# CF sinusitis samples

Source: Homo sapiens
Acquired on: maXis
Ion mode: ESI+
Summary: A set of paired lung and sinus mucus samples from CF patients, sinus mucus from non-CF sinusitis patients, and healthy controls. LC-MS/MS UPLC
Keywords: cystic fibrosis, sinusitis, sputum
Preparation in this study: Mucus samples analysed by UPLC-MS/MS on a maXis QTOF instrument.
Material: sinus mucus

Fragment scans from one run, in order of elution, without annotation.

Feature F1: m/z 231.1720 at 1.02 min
88.952 / 32; 100.074 / 32; 111.051 / 37; 116.020 / 41; 120.080 / 62
125.969 / 35; 132.077 / 32; 132.902 / 37; 133.978 / 100; 138.023 / 39
139.023 / 33; 141.105 / 33; 142.982 / 32; 143.113 / 47; 152.972 / 43
158.929 / 32; 160.090 / 34; 165.903 / 41; 168.927 / 36; 178.949 / 39
196.949 / 32; 200.948 / 35

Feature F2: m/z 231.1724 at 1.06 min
97.993 / 40; 101.949 / 34; 110.070 / 35; 112.919 / 36; 115.057 / 67
118.061 / 34; 129.109 / 41; 132.905 / 36; 133.980 / 41; 134.015 / 36
134.979 / 41; 140.968 / 35; 151.927 / 34; 155.922 / 37; 161.954 / 48
168.936 / 36; 176.903 / 38; 183.933 / 36; 186.090 / 36; 191.945 / 67
194.905 / 100; 204.902 / 38

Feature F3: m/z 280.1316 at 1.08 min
91.055 / 100; 101.951 / 58; 103.055 / 85; 110.076 / 59; 120.083 / 96
130.034 / 41; 130.088 / 62; 131.048 / 69; 134.946 / 51; 136.075 / 69
146.068 / 41; 157.066 / 68; 172.075 / 66; 175.091 / 84; 182.063 / 58
183.909 / 50; 194.912 / 39; 198.021 / 38; 200.073 / 51; 212.924 / 76
216.948 / 42; 256.111 / 45

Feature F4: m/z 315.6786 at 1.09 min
97.987 / 28; 129.104 / 100; 173.131 / 37; 180.933 / 27; 186.107 / 31
203.101 / 72; 225.060 / 30; 225.894 / 27; 231.922 / 30; 239.108 / 28
242.921 / 27; 246.970 / 35; 264.905 / 28; 268.908 / 27; 273.892 / 38
275.911 / 27; 278.904 / 32; 289.093 / 27; 292.895 / 30; 295.917 / 38
302.905 / 29; 303.157 / 29

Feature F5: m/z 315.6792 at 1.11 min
132.102 / 100; 141.068 / 60; 147.113 / 69; 196.969 / 45; 198.096 / 52
229.034 / 49; 232.908 / 52; 232.935 / 77; 246.095 / 67; 260.919 / 58
262.143 / 74; 273.892 / 82; 273.934 / 46; 273.994 / 45; 275.897 / 49
276.947 / 60; 281.940 / 46; 284.123 / 80; 288.917 / 54; 291.901 / 86
296.915 / 82; 313.209 / 52

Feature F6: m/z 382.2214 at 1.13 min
129.102 / 57; 130.051 / 100; 147.113 / 43; 148.996 / 68; 156.076 / 49
186.128 / 65; 204.134 / 65; 249.123 / 48; 266.076 / 50; 272.063 / 43
278.097 / 40; 283.131 / 43; 291.069 / 41; 302.877 / 42; 312.880 / 52
313.068 / 43; 313.163 / 42; 319.209 / 44; 321.889 / 44; 325.913 / 42
352.908 / 50; 364.874 / 47

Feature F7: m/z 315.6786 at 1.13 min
129.102 / 60; 132.109 / 57; 143.122 / 42; 147.115 / 46; 156.076 / 38
157.099 / 62; 158.095 / 69; 169.098 / 41; 173.127 / 100; 194.910 / 38
233.896 / 42; 234.944 / 46; 241.045 / 40; 254.984 / 38; 262.139 / 69
269.921 / 69; 273.891 / 85; 274.900 / 37; 281.897 / 38; 298.181 / 58
300.982 / 40; 313.938 / 38

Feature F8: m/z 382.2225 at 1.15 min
112.081 / 46; 130.086 / 82; 156.077 / 100; 174.097 / 47; 175.107 / 82
186.129 / 71; 198.090 / 80; 204.137 / 54; 263.889 / 46; 282.151 / 49
299.692 / 46; 302.893 / 46; 312.913 / 67; 320.921 / 52; 323.875 / 49
330.926 / 51; 331.217 / 78; 344.361 / 51; 346.203 / 53; 352.869 / 53
355.717 / 51; 364.232 / 49

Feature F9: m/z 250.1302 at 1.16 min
115.961 / 23; 129.098 / 23; 134.045 / 26; 153.068 / 23; 162.942 / 23
164.969 / 31; 165.007 / 23; 166.089 / 39; 167.086 / 23; 178.072 / 24
179.149 / 28; 181.918 / 27; 190.990 / 27; 191.944 / 23; 197.072 / 23
198.961 / 29; 200.945 / 100; 206.975 / 27; 212.920 / 24; 219.930 / 32
229.911 / 24; 234.947 / 27

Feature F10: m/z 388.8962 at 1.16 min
66.976 / 49; 120.974 / 48; 149.022 / 78; 172.110 / 48; 186.120 / 62
215.143 / 65; 231.128 / 62; 257.179 / 61; 276.892 / 74; 285.917 / 57
290.893 / 53; 294.903 / 100; 317.198 / 49; 321.394 / 50; 327.024 / 51
328.884 / 51; 330.888 / 52; 336.881 / 49; 339.881 / 57; 348.911 / 49
354.887 / 66; 378.863 / 52

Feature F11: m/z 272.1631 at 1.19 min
129.103 / 100; 162.938 / 31; 169.100 / 33; 175.113 / 31; 180.067 / 35
185.076 / 33; 185.123 / 34; 186.132 / 30; 191.092 / 32; 192.923 / 30
195.915 / 35; 196.112 / 31; 197.173 / 31; 198.082 / 32; 214.920 / 44
224.896 / 33; 232.926 / 38; 239.943 / 36; 242.918 / 32; 257.195 / 32
259.081 / 34; 260.078 / 40

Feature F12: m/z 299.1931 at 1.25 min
110.072 / 78; 129.100 / 61; 131.084 / 43; 136.078 / 42; 156.078 / 100
168.087 / 39; 184.114 / 33; 194.911 / 40; 197.169 / 31; 212.109 / 35
212.924 / 46; 214.962 / 39; 221.112 / 34; 225.099 / 48; 226.166 / 31
230.931 / 34; 236.910 / 33; 243.106 / 80; 252.955 / 33; 258.910 / 34
266.957 / 47; 279.907 / 32

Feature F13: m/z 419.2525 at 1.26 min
145.067 / 23; 147.111 / 22; 185.168 / 100; 201.113 / 21; 215.138 / 47
226.103 / 22; 228.107 / 29; 230.146 / 22; 243.107 / 23; 249.095 / 22
254.022 / 25; 259.081 / 24; 266.862 / 21; 271.975 / 23; 273.852 / 22
290.899 / 24; 292.092 / 24; 302.166 / 25; 309.182 / 22; 313.887 / 24
329.920 / 25; 355.881 / 28

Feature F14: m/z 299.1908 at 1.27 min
110.072 / 44; 122.990 / 45; 136.078 / 49; 156.079 / 100; 165.054 / 55
172.029 / 46; 183.000 / 44; 195.906 / 56; 201.094 / 42; 208.947 / 50
212.924 / 67; 214.919 / 68; 215.895 / 43; 223.894 / 49; 236.897 / 47
240.933 / 44; 243.111 / 44; 249.938 / 44; 260.915 / 46; 266.947 / 56
278.905 / 56; 299.189 / 44

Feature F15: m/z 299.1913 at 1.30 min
110.070 / 40; 129.102 / 35; 136.080 / 90; 147.119 / 34; 156.079 / 100
170.048 / 31; 187.112 / 42; 196.912 / 32; 200.141 / 35; 201.119 / 33
208.070 / 36; 210.076 / 32; 210.951 / 31; 212.924 / 40; 225.095 / 47
230.934 / 51; 240.949 / 34; 243.105 / 41; 248.943 / 33; 277.908 / 37
282.914 / 40; 294.089 / 34

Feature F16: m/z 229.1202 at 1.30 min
97.992 / 41; 111.055 / 35; 116.067 / 48; 119.950 / 34; 122.948 / 32
122.996 / 42; 135.978 / 35; 136.094 / 35; 140.006 / 43; 146.063 / 42
146.917 / 36; 149.910 / 36; 164.923 / 39; 167.080 / 35; 170.961 / 34
176.981 / 100; 179.909 / 33; 191.937 / 34; 194.909 / 40; 195.021 / 38
196.927 / 34; 197.022 / 33

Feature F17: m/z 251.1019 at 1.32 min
110.072 / 39; 116.931 / 50; 120.954 / 38; 129.101 / 37; 134.946 / 46
140.914 / 38; 155.920 / 43; 165.883 / 37; 181.920 / 38; 189.081 / 39
191.940 / 43; 193.028 / 37; 193.975 / 46; 198.925 / 62; 200.949 / 82
215.937 / 38; 216.932 / 57; 217.938 / 39; 224.043 / 36; 230.938 / 39
234.949 / 92; 234.957 / 100

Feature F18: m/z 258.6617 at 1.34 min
100.070 / 28; 106.966 / 58; 115.967 / 45; 124.973 / 56; 129.102 / 100
133.980 / 54; 156.071 / 30; 161.132 / 25; 166.106 / 26; 169.101 / 48
175.120 / 28; 185.909 / 29; 196.051 / 28; 200.930 / 41; 210.934 / 49
213.031 / 26; 216.929 / 50; 218.941 / 35; 228.934 / 26; 235.941 / 27
244.116 / 26; 252.947 / 37

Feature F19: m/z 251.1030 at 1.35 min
115.964 / 70; 116.937 / 71; 117.023 / 81; 118.947 / 74; 123.111 / 71
134.950 / 81; 162.937 / 83; 163.907 / 77; 183.006 / 67; 191.942 / 99
198.920 / 100; 199.938 / 67; 200.951 / 69; 202.048 / 75; 209.961 / 87
212.916 / 71; 213.917 / 72; 216.938 / 85; 221.930 / 83; 232.959 / 65
234.947 / 95; 244.104 / 72

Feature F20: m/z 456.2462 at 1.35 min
127.089 / 100; 130.083 / 47; 170.129 / 47; 187.096 / 53; 196.124 / 46
209.125 / 46; 228.128 / 69; 239.114 / 48; 250.063 / 49; 252.128 / 49
290.876 / 47; 301.168 / 57; 313.089 / 48; 326.139 / 48; 328.884 / 50
335.332 / 54; 340.906 / 57; 372.197 / 58; 377.168 / 49; 390.086 / 49
399.232 / 49; 413.270 / 49

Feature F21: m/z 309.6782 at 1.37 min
130.085 / 35; 147.114 / 49; 157.060 / 78; 175.020 / 34; 175.123 / 34
210.067 / 34; 215.052 / 34; 216.025 / 35; 219.057 / 33; 221.926 / 37
240.139 / 57; 244.123 / 35; 248.941 / 37; 249.136 / 41; 258.150 / 33
262.008 / 42; 269.061 / 33; 273.911 / 40; 276.912 / 39; 279.170 / 33
285.077 / 40; 294.925 / 100

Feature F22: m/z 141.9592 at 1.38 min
62.912 / 4; 88.956 / 45; 94.042 / 39; 103.056 / 39; 115.052 / 100
116.065 / 46; 116.932 / 33; 117.057 / 61; 117.072 / 41; 124.031 / 34
128.049 / 43; 130.063 / 32; 134.940 / 38; 136.933 / 36; 138.953 / 28

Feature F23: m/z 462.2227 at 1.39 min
130.063 / 34; 143.072 / 30; 143.120 / 100; 157.132 / 26; 173.057 / 30
203.066 / 94; 204.067 / 46; 244.932 / 27; 260.094 / 58; 261.094 / 76
279.067 / 37; 303.903 / 32; 309.149 / 27; 310.205 / 29; 320.831 / 33
326.308 / 31; 327.878 / 27; 331.017 / 29; 333.832 / 32; 343.357 / 27
378.851 / 28; 406.848 / 35

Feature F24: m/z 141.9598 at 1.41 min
91.051 / 50; 101.951 / 100; 114.043 / 71; 115.057 / 92; 115.076 / 52
116.067 / 87; 117.057 / 32; 130.063 / 19; 138.979 / 89

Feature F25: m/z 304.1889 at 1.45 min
101.068 / 53; 114.057 / 35; 120.083 / 36; 132.104 / 100; 136.996 / 47
137.041 / 36; 145.099 / 90; 149.988 / 36; 212.045 / 34; 217.992 / 35
228.929 / 41; 237.877 / 47; 241.991 / 42; 242.127 / 38; 245.899 / 49
251.905 / 35; 253.870 / 35; 254.907 / 38; 260.915 / 40; 263.904 / 34
264.905 / 39; 269.922 / 49

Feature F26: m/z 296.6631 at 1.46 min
102.057 / 84; 129.103 / 75; 147.114 / 100; 156.074 / 79; 159.022 / 78
183.919 / 75; 189.163 / 77; 191.943 / 80; 206.938 / 91; 220.140 / 81
230.128 / 93; 232.932 / 85; 233.894 / 81; 233.920 / 79; 236.132 / 79
243.082 / 81; 251.116 / 89; 257.246 / 75; 261.895 / 80; 261.921 / 74
273.180 / 90; 278.155 / 83

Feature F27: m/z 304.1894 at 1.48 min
100.078 / 45; 101.073 / 51; 127.088 / 37; 132.102 / 90; 145.097 / 100
150.093 / 37; 161.005 / 41; 162.941 / 48; 173.950 / 36; 176.900 / 40
178.045 / 36; 209.875 / 57; 216.078 / 48; 218.895 / 42; 227.060 / 38
227.907 / 54; 230.923 / 39; 245.895 / 46; 260.917 / 67; 262.925 / 40
263.905 / 84; 269.917 / 40

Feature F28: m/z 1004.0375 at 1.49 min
528.628 / 2; 733.857 / 6; 735.756 / 4; 737.522 / 4; 742.356 / 21
762.105 / 20; 867.938 / 20; 869.035 / 17; 883.131 / 23; 905.953 / 16
943.075 / 16; 944.002 / 100; 944.934 / 9; 945.000 / 21; 954.004 / 5

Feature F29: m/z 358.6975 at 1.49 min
129.106 / 61; 201.034 / 62; 209.091 / 61; 212.100 / 63; 245.873 / 60
253.908 / 66; 260.914 / 66; 260.939 / 89; 263.876 / 60; 276.154 / 60
293.860 / 67; 299.999 / 67; 300.971 / 64; 302.870 / 74; 305.167 / 67
317.904 / 65; 320.895 / 95; 320.899 / 73; 329.895 / 65; 330.881 / 70
331.886 / 71; 338.912 / 100

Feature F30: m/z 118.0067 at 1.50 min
98.963 / 100

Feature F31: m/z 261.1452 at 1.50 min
97.959 / 35; 106.965 / 36; 110.076 / 34; 124.973 / 44; 129.102 / 36
133.976 / 100; 139.014 / 41; 144.081 / 53; 154.956 / 37; 182.917 / 34
188.110 / 34; 194.914 / 40; 198.088 / 35; 200.921 / 50; 200.944 / 47
201.923 / 65; 205.175 / 34; 216.936 / 57; 236.948 / 77; 237.952 / 50
238.964 / 36; 252.926 / 48

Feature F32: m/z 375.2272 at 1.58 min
108.050 / 52; 110.072 / 49; 115.083 / 79; 133.060 / 49; 136.075 / 49
158.994 / 79; 169.138 / 57; 187.147 / 100; 188.147 / 65; 204.902 / 57
215.141 / 72; 261.988 / 52; 273.864 / 52; 276.896 / 64; 294.905 / 99
300.897 / 51; 305.073 / 49; 312.916 / 99; 325.381 / 51; 354.884 / 55
355.891 / 49; 372.963 / 55

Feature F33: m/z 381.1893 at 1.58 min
102.057 / 100; 121.031 / 39; 129.102 / 39; 132.101 / 88; 173.131 / 39
209.102 / 40; 225.009 / 40; 250.136 / 40; 264.922 / 43; 265.051 / 48
273.131 / 49; 274.900 / 39; 275.904 / 38; 279.902 / 43; 283.900 / 43
290.899 / 40; 291.008 / 38; 294.899 / 51; 310.881 / 41; 320.884 / 40
327.377 / 42; 359.259 / 39

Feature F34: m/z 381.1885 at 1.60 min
102.055 / 52; 128.109 / 47; 132.102 / 100; 172.011 / 33; 215.140 / 34
237.023 / 34; 245.050 / 36; 248.103 / 32; 254.880 / 34; 270.110 / 36
271.921 / 34; 276.894 / 34; 276.990 / 31; 283.915 / 32; 289.909 / 31
303.868 / 33; 310.881 / 32; 313.206 / 40; 330.932 / 31; 339.049 / 33
352.377 / 37; 372.978 / 30

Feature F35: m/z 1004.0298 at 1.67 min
584.992 / 26; 621.314 / 21; 717.734 / 20; 772.657 / 20; 793.765 / 9
808.105 / 17; 829.271 / 12; 835.599 / 13; 839.988 / 22; 854.657 / 13
856.846 / 16; 876.655 / 6; 878.743 / 17; 927.137 / 9; 944.000 / 100
945.004 / 29; 945.259 / 9; 945.461 / 9; 945.975 / 10; 946.024 / 14
947.291 / 9; 948.762 / 11

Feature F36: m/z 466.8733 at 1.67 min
239.114 / 34; 274.899 / 31; 297.924 / 31; 310.015 / 31; 311.844 / 31
316.855 / 49; 318.861 / 38; 329.852 / 39; 334.861 / 64; 335.097 / 33
350.188 / 31; 352.876 / 88; 354.330 / 34; 356.183 / 33; 368.890 / 52
370.884 / 100; 371.813 / 34; 378.851 / 37; 381.653 / 38; 384.910 / 34
388.123 / 31; 425.160 / 32

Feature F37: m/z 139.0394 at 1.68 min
89.953 / 39; 97.063 / 29; 97.989 / 25; 115.968 / 100; 116.930 / 46
121.029 / 44; 122.032 / 34; 129.963 / 49; 133.964 / 42; 134.944 / 70
135.936 / 30

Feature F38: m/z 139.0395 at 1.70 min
95.099 / 5; 98.976 / 47; 106.964 / 59; 116.932 / 100; 120.928 / 36
122.031 / 45; 134.941 / 42

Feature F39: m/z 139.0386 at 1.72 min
97.993 / 26; 98.976 / 21; 102.013 / 29; 116.002 / 26; 116.930 / 37
121.000 / 25; 121.027 / 100; 122.030 / 26; 125.936 / 18; 125.996 / 21
133.957 / 27; 133.980 / 43; 134.943 / 59; 136.980 / 31

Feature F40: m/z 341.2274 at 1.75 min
110.075 / 100; 130.086 / 46; 136.070 / 35; 191.119 / 37; 222.135 / 38
223.123 / 35; 226.906 / 48; 227.143 / 55; 232.107 / 42; 259.892 / 43
263.178 / 69; 270.925 / 51; 272.940 / 37; 274.897 / 66; 276.173 / 68
278.915 / 42; 280.109 / 36; 286.119 / 40; 294.913 / 35; 297.196 / 35
317.397 / 37; 323.893 / 37

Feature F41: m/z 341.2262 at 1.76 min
110.074 / 100; 121.031 / 55; 156.076 / 43; 227.133 / 31; 239.944 / 50
240.924 / 31; 244.922 / 41; 258.099 / 29; 260.911 / 33; 260.939 / 31
262.933 / 31; 269.913 / 35; 272.043 / 38; 281.893 / 31; 285.914 / 38
292.916 / 43; 294.920 / 36; 301.939 / 31; 302.891 / 47; 315.216 / 29
319.730 / 64; 324.990 / 30

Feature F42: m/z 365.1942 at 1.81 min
132.104 / 100; 151.006 / 22; 188.091 / 33; 188.927 / 24; 189.100 / 28
194.995 / 38; 200.093 / 26; 233.957 / 23; 236.953 / 26; 241.042 / 26
252.917 / 25; 260.917 / 26; 266.086 / 27; 287.857 / 29; 291.864 / 23
300.030 / 22; 302.877 / 23; 305.858 / 43; 307.864 / 26; 323.170 / 22
328.916 / 24; 331.386 / 24

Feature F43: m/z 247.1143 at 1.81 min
103.058 / 54; 110.075 / 73; 116.937 / 51; 119.062 / 55; 129.109 / 65
132.102 / 50; 133.076 / 88; 136.961 / 58; 139.094 / 61; 140.954 / 52
152.950 / 50; 157.095 / 52; 178.132 / 67; 178.997 / 50; 180.949 / 51
190.916 / 57; 196.910 / 54; 199.092 / 51; 200.947 / 100; 208.941 / 65
222.939 / 55; 232.944 / 52

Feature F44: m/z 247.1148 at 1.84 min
104.051 / 59; 110.070 / 54; 113.029 / 58; 120.081 / 70; 131.011 / 61
137.981 / 56; 152.111 / 64; 162.940 / 100; 163.009 / 58; 164.086 / 56
164.984 / 57; 167.984 / 55; 174.907 / 61; 179.074 / 66; 179.923 / 60
192.956 / 54; 194.910 / 60; 200.003 / 58; 210.960 / 77; 228.236 / 55
230.934 / 55; 239.958 / 74

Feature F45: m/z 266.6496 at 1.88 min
121.024 / 47; 130.065 / 53; 132.084 / 53; 147.110 / 50; 152.951 / 74
159.093 / 55; 170.062 / 80; 171.072 / 47; 180.950 / 100; 185.909 / 53
186.129 / 47; 198.110 / 47; 200.927 / 53; 203.911 / 51; 204.140 / 47
218.943 / 47; 228.916 / 58; 230.928 / 80; 239.942 / 85; 247.897 / 50
248.944 / 59; 253.088 / 50

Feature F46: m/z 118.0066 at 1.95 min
102.337 / 100

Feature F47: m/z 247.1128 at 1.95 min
95.064 / 53; 110.074 / 100; 111.074 / 52; 132.927 / 51; 136.933 / 58
138.119 / 58; 146.918 / 54; 177.905 / 60; 178.891 / 59; 180.099 / 55
181.992 / 58; 189.020 / 54; 191.940 / 58; 193.917 / 68; 194.911 / 75
195.920 / 55; 204.022 / 57; 210.934 / 65; 212.919 / 76; 222.942 / 62
236.947 / 53; 239.939 / 67

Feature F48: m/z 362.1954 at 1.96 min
128.069 / 31; 132.103 / 100; 148.062 / 32; 170.083 / 31; 188.098 / 53
208.019 / 33; 227.098 / 30; 243.036 / 34; 277.099 / 32; 281.152 / 52
300.906 / 31; 302.890 / 38; 309.893 / 32; 315.857 / 50; 317.879 / 31
320.888 / 32; 323.876 / 53; 334.880 / 33; 336.887 / 34; 340.355 / 35
340.898 / 31; 353.136 / 32

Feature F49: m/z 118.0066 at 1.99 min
97.995 / 88; 103.054 / 60; 114.978 / 59; 115.966 / 100

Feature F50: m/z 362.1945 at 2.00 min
97.030 / 29; 185.098 / 35; 197.131 / 30; 199.145 / 31; 203.107 / 49
203.140 / 100; 222.948 / 28; 233.044 / 28; 245.151 / 49; 248.941 / 33
255.913 / 35; 257.939 / 36; 275.954 / 28; 279.716 / 32; 281.156 / 88
297.982 / 29; 305.858 / 33; 314.192 / 28; 321.391 / 28; 327.910 / 28
328.869 / 30; 338.915 / 44

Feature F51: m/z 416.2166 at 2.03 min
129.100 / 37; 157.102 / 41; 171.111 / 48; 185.091 / 42; 215.143 / 38
216.135 / 37; 260.910 / 38; 269.120 / 36; 274.897 / 36; 290.848 / 44
295.004 / 39; 299.207 / 55; 320.904 / 100; 322.148 / 36; 324.857 / 37
339.657 / 40; 348.870 / 40; 350.691 / 41; 362.373 / 37; 365.863 / 44
393.197 / 45; 408.751 / 45

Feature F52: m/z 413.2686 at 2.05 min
157.093 / 41; 183.151 / 41; 216.901 / 45; 223.013 / 48; 239.937 / 43
250.895 / 55; 254.886 / 53; 256.880 / 41; 290.879 / 48; 293.100 / 40
296.836 / 57; 310.145 / 59; 310.921 / 71; 316.847 / 85; 329.841 / 54
329.899 / 64; 334.868 / 53; 352.878 / 100; 353.875 / 43; 360.867 / 54
370.886 / 82; 381.183 / 43

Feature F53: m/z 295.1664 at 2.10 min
120.082 / 59; 130.089 / 71; 152.953 / 100; 166.089 / 79; 203.914 / 71
222.936 / 63; 230.932 / 60; 231.946 / 61; 234.904 / 75; 242.910 / 63
246.917 / 65; 247.192 / 59; 248.127 / 79; 249.925 / 62; 250.942 / 90
252.986 / 59; 257.969 / 62; 268.918 / 62; 269.920 / 59; 271.925 / 72
273.092 / 62; 278.909 / 88

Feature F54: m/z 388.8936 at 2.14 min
187.077 / 55; 213.090 / 55; 243.134 / 64; 245.905 / 60; 251.913 / 92
272.884 / 69; 276.896 / 82; 281.917 / 60; 284.855 / 59; 286.982 / 59
303.889 / 62; 309.918 / 67; 310.919 / 70; 329.881 / 56; 331.223 / 60
349.852 / 59; 352.867 / 78; 352.893 / 100; 357.375 / 65; 357.872 / 61
368.885 / 59; 372.997 / 69

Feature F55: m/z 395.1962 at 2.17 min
120.083 / 100; 150.090 / 58; 164.109 / 36; 181.062 / 36; 198.915 / 37
199.083 / 39; 208.119 / 37; 216.117 / 36; 221.127 / 51; 231.083 / 39
241.935 / 43; 288.190 / 37; 303.872 / 36; 310.180 / 43; 315.350 / 38
317.354 / 40; 319.378 / 47; 323.134 / 37; 340.204 / 35; 348.863 / 38
357.307 / 36; 361.877 / 35

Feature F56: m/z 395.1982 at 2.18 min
120.082 / 100; 121.085 / 42; 141.066 / 25; 150.093 / 51; 154.052 / 24
164.101 / 23; 177.096 / 22; 183.933 / 25; 221.127 / 36; 231.109 / 22
237.128 / 27; 248.938 / 25; 262.001 / 27; 267.025 / 24; 271.076 / 23
288.876 / 26; 299.899 / 40; 309.879 / 26; 310.906 / 24; 319.851 / 26
336.868 / 23; 360.947 / 25

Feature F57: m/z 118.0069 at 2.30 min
97.991 / 79; 114.984 / 100

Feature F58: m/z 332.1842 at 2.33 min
97.997 / 42; 101.106 / 33; 139.091 / 34; 164.055 / 40; 173.091 / 39
198.079 / 61; 204.890 / 36; 232.914 / 40; 237.885 / 40; 240.943 / 48
245.911 / 36; 261.908 / 36; 270.873 / 34; 270.922 / 37; 276.917 / 33
290.897 / 100; 291.903 / 43; 299.905 / 34; 305.376 / 37; 308.915 / 34
309.909 / 33; 329.899 / 37

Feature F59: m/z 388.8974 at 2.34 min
129.105 / 53; 133.104 / 54; 152.950 / 43; 173.094 / 56; 173.138 / 50
197.942 / 43; 203.146 / 44; 226.079 / 49; 228.107 / 54; 271.066 / 45
273.990 / 51; 276.892 / 100; 299.905 / 44; 300.906 / 48; 310.913 / 57
329.895 / 45; 336.383 / 45; 339.405 / 53; 342.849 / 43; 344.383 / 46
344.860 / 43; 364.916 / 43

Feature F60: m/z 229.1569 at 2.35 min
91.059 / 42; 97.967 / 34; 117.935 / 40; 128.958 / 40; 134.941 / 42
136.066 / 42; 138.965 / 34; 150.025 / 40; 152.950 / 50; 156.918 / 44
157.964 / 41; 167.991 / 40; 168.958 / 35; 176.982 / 40; 177.899 / 36
179.904 / 37; 180.925 / 38; 180.944 / 36; 182.932 / 39; 183.992 / 41
191.940 / 100; 200.944 / 82

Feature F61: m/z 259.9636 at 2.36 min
97.959 / 38; 106.962 / 39; 107.965 / 46; 115.969 / 37; 124.974 / 68
133.978 / 65; 146.959 / 35; 168.123 / 46; 168.924 / 47; 173.929 / 39
183.024 / 42; 191.939 / 60; 192.028 / 35; 196.930 / 38; 198.922 / 60
200.925 / 100; 202.924 / 35; 216.956 / 38; 218.938 / 53; 234.045 / 38
252.951 / 36; 254.949 / 40

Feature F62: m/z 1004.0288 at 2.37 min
384.411 / 23; 595.203 / 16; 795.106 / 10; 903.205 / 22; 937.491 / 5
939.278 / 5; 942.770 / 10; 944.008 / 100; 944.994 / 16; 945.040 / 13
946.029 / 14; 947.248 / 7; 1000.438 / 22; 1004.041 / 17

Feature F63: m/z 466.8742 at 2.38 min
110.072 / 53; 225.126 / 54; 243.091 / 53; 270.143 / 55; 270.909 / 57
292.906 / 61; 311.837 / 53; 312.860 / 53; 314.856 / 79; 322.837 / 58
334.822 / 55; 334.865 / 81; 336.866 / 58; 353.151 / 59; 357.360 / 50
361.416 / 54; 366.873 / 50; 368.887 / 100; 370.886 / 79; 398.364 / 58
400.118 / 50; 415.818 / 54
